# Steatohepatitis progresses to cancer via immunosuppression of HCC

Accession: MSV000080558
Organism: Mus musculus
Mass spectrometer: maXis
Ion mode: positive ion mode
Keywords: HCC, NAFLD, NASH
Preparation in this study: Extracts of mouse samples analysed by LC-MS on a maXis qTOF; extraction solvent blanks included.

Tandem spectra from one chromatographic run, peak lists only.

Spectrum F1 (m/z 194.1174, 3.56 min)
Large: 194.1157. Medium: 135.0441,177.0224,84.9570. Small: 166.0436,132.9774,137.1092,121.9897,149.0113,109.0648,140.0263,130.0151,143.0319.

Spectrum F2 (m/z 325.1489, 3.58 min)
Large: 325.1479,220.1068. Medium: 221.1089,274.1260,264.2497,168.0773,273.9182,249.1082. Small: 216.0513,277.2736,245.1872,227.0870,265.1234,130.0803,206.0730,323.2129,173.1337,278.1341,281.0521,91.0529,140.1419,165.0842,232.1306,236.1720,265.0795,208.1230,242.0980,302.1845.

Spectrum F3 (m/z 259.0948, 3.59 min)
Large: 259.0924,139.0375. Medium: 153.0526,133.0658,154.0515,227.0990. Small: 212.0793,240.0492,164.0670,165.0538,226.1447,201.0538,207.1042,236.0340,97.0571,244.1525,123.1163,184.0977,244.1093,253.0575,160.1313,125.0170,219.0754,245.2970,256.1344,190.9999,211.0633,239.9326.

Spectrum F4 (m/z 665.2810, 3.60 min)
Large: 647.2766,615.2395,648.2696. Medium: 616.2474,303.1279,313.1168,474.1580,416.1623,475.1693,476.1812,129.1038,205.0750,447.1915,261.1170,663.2786,661.3546,662.3193,204.0645,206.0769,665.2778,462.1678,537.1359,649.2758,662.2166,259.1011,399.1503,311.0924,434.1692.

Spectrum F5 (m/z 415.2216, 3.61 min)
Large: 415.2208,413.1213. Medium: 220.1311,250.1407,237.1596,297.0757,268.1678,267.1677. Small: 121.0629,137.0591,413.1800,251.1482,370.0888,282.0816,286.1306,412.3017,413.2525,249.1523,234.1447,240.1616,253.1129,379.0980,207.1189,376.6594,238.0351,131.0686,270.1241,356.6654.

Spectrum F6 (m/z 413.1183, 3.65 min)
Large: 413.1173. Medium: 137.0568,166.0830,84.0817,203.0106,220.1336,286.1485,332.0950. Small: 388.6677,411.2570,260.1457,356.6788,357.2279,179.0280,239.0790,393.2392,203.0766,237.1564,316.0102,316.1204,366.1902,191.1185,337.2049,393.2890,127.0864,182.0577,317.1739,134.0895.

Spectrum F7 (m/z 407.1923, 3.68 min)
Large: 407.1900. Medium: 285.1110,355.1164,339.2245,86.0969,251.1195,273.1592,128.0614,275.2104,219.0699,373.1151,135.0799,322.1760,182.0604,97.1004,344.6613,354.0880,232.0719,236.1358,256.1627,337.1994,364.6602,390.2786,400.9781,181.0092,377.1492,285.1364,319.1378.

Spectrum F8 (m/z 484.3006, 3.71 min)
Large: 484.2988. Medium: 86.0966,482.2815,482.7537,227.1037,466.2937,482.2394. Small: 193.1474,263.1346,282.1123,204.1263,176.1229,447.5336,463.2461,85.0838,155.1069,256.1252,362.0334,452.1291,115.0858,221.1431,379.2514,130.0826,263.9896,289.0853,99.0566,104.0603,159.0422.

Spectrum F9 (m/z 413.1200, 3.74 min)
Large: 413.1152. Medium: 331.0772. Small: 270.0439,411.0343,215.1123,406.3932,228.0980,328.9192,341.1224,376.2365,395.2595,235.0966,339.1985,394.1049,161.0899,366.0703,402.0966,411.2546,311.1802,216.1087,407.7124,137.0212,219.1634,234.0956,257.0786,282.1329,347.1550,158.0276.

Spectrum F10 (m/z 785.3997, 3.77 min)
Large: 785.4020,132.0848,387.2025. Medium: 573.2770,545.2879,288.1387,575.2814,130.0662,359.2115,574.3029,387.1618. Small: 167.8842,289.1434,529.2974,676.2374,213.1214,271.0616,414.2519,599.3235,161.1369,714.2740,487.0744,635.8246,783.4171,494.1791,528.6793,540.2898,329.1463.

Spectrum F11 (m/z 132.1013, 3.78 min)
Large: 86.0970,132.1002. Medium: 113.9672.

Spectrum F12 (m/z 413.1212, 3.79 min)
Large: 413.1163. Medium: 411.0988,411.2347,223.0849,405.7414,311.1974,398.1816,312.2236,388.2735,411.1406,131.0682,411.1761,396.2702,401.1704,333.0578,338.9153,365.0830,177.0573,400.9872,211.1217,132.0774,275.1288,254.2082,313.0960,328.0233,355.1453,391.2823,139.9841.

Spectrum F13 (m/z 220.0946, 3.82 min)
Large: 146.0589,174.0578. Medium: 220.0929,107.0499,161.0562,201.1143,217.0767,197.0693,159.0039,158.0095,184.0248. Small: 195.0287.

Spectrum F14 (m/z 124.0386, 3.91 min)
Large: 124.0387. Small: 109.0301.

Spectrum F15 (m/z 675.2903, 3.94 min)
Large: 219.0155,423.0869,497.0907,127.0377,109.0293,205.0681,441.0885,261.0257,283.1178,425.2295,381.0699,159.0888,163.0603,303.0358,587.7756,253.0414,425.7332,439.3648,193.1621,297.1753,364.9974,498.0805,673.2759,270.1352,378.1571,208.9878,382.0795,424.0630.

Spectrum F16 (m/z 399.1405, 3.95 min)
Large: 251.1783,129.0999,304.1603,285.1220,84.0802,118.0663,386.1975,318.0726,85.0626,100.0741,370.1770,237.0794,125.0858,211.1054,293.2108,302.1468,379.2901,290.0950,345.1824,109.0927,231.1594,283.1146,338.1671,396.8546,93.0703,142.0758,355.1082,350.4337.

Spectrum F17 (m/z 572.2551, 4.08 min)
Large: 570.2129,552.2089,534.1959,554.2449. Medium: 572.2573,555.2504,535.1983,462.2620,553.2158,184.0726,569.2215,488.1721,281.7212,452.2065,516.1904,81.0733,454.2206,551.1852,518.2370,329.0634,524.9651,536.2391,195.1132. Small: 210.1258,259.1042,393.1498,216.1286,510.1817.

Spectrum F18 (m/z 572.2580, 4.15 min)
Large: 570.2210,552.2134,569.2852,516.1886,554.2584,554.2292,145.0486,534.1982. Medium: 535.1951,439.3577,572.2546,457.3688,444.2190,300.0276,205.0777,498.1759,145.1021,519.1719,517.1861,503.1846,163.0808,570.3734,463.1389,504.2055,504.1455,510.1379,536.2334,570.2910.

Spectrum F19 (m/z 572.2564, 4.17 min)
Large: 554.2482,570.2195,552.2096. Medium: 572.2640,439.3486,516.1901,553.2115,536.2277,145.0470,498.1743,205.0677,569.2911,457.3650,133.0452,165.1365,503.1704,523.7536,570.1594,76.0438,509.2782,97.0296,172.0759,439.3893,534.1904,240.0665,557.2106,219.1723,329.0905.

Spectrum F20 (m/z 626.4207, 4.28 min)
Large: 626.4165. Medium: 199.1785,623.3896,365.0465,396.8777,167.0668,546.4815,79.0553,474.9845,513.3432,623.0575,385.2721,191.0395,471.4631,452.7319,373.2107,233.0450,200.1810,318.1890,546.1574,603.2766,623.3525,624.1806,624.9185,205.1162,587.2077,457.0142. Small: 145.0246.

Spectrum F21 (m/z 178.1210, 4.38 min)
Large: 178.1192. Medium: 131.0011,119.0504,152.0216,101.0990,159.0215. Small: 150.0079,167.0193.

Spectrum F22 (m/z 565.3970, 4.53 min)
Large: 565.3956. Medium: 161.1299,173.0134,563.3168,158.0959,562.3575,563.2531,355.2653,213.1494,214.0490,407.2263. Small: 563.1744,98.9775,309.2625,448.3091,471.3423,280.1003,518.3096,563.3849,238.9426,406.1423,532.2825,530.6998,99.0113,183.0563,512.2733,95.0863,374.2871.

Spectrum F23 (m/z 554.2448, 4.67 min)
Large: 554.2441. Medium: 536.2399,500.2096. Small: 518.2180,471.3430,501.2242,537.2348,538.2647,519.2320,119.0837,187.1439,177.0513,161.1302,109.0981,446.1658,551.2874,159.1211,199.1479,133.0994,534.2947,205.9730,150.0048,303.1991,540.2263,215.1794,257.0648,170.1067,191.1393.

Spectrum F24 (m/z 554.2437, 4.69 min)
Large: 554.2464. Medium: 536.2281. Small: 518.2198,500.2186,471.3423,538.2852,453.3363,161.1320,479.2281,171.1148,542.2418,187.1425,259.1369,537.2490,520.2347,519.2217,552.2836,551.2831,137.0601,218.0109,337.2562,399.1917,551.2451,515.2763,517.5345,465.7622,473.2907,470.6764.

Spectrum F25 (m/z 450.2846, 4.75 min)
Large: 450.2789,151.0744. Medium: 430.3016,253.1425,448.3069,448.2868,144.0983,447.2710,293.1782,121.0980,85.0318,88.0813,133.1057,164.9827,321.2076. Small: 318.7052,126.0177,433.0779,433.2824,314.1403,448.2263,106.0092,431.2774,439.4972,404.1867,436.1490,272.2006,317.2316.

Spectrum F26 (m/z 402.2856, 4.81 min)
Large: 402.2877. Medium: 157.0379,155.1430,336.6794,337.2081,120.0485,189.1157,195.1774,200.1166,286.0513,203.1790,259.1260,368.7383,384.2987,137.1324,215.1509,188.1895,340.2271,95.0866,319.1892,386.2083,82.0729,85.0304,156.1490,366.7187,369.1960,399.2171,279.2271.

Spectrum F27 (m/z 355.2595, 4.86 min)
Large: 355.2563. Medium: 159.1132,247.1685,213.1594. Small: 321.1412,353.2215,147.1157,137.0948,105.0676,143.0840,282.1045,233.1516,239.1785,131.0835,181.1177,185.1274,130.0528,138.0883,161.1389,217.1349,339.6640,133.0997,178.0627,121.0604,123.1151,209.1535,297.1876,215.1773.

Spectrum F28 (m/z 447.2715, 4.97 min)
Large: 447.2719. Medium: 445.2204,445.2975,429.3019,406.1205,353.3774. Small: 415.1649,213.1583,274.0981,372.2598,120.0586,282.1155,123.1191,429.2590,81.0657,396.1171,326.0283,250.1190,445.2604,114.0671,412.2584,395.1256,434.0660,203.1399,250.0844,358.2695,400.7364,123.0775.

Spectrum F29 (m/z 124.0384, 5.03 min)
Large: 124.0392. Small: 99.9498.

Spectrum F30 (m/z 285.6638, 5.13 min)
Large: 251.1398,260.1420,224.1231,242.1365,233.1315,272.1522,215.1194,263.1420. Medium: 253.1013,150.0624,269.1015,243.1370,254.1340,105.0694,205.0933,211.9274,225.0940,253.2013,171.0830,183.1054,206.1129,191.0974,161.0300,151.0908,245.1387,251.0643,82.9529,210.1028.
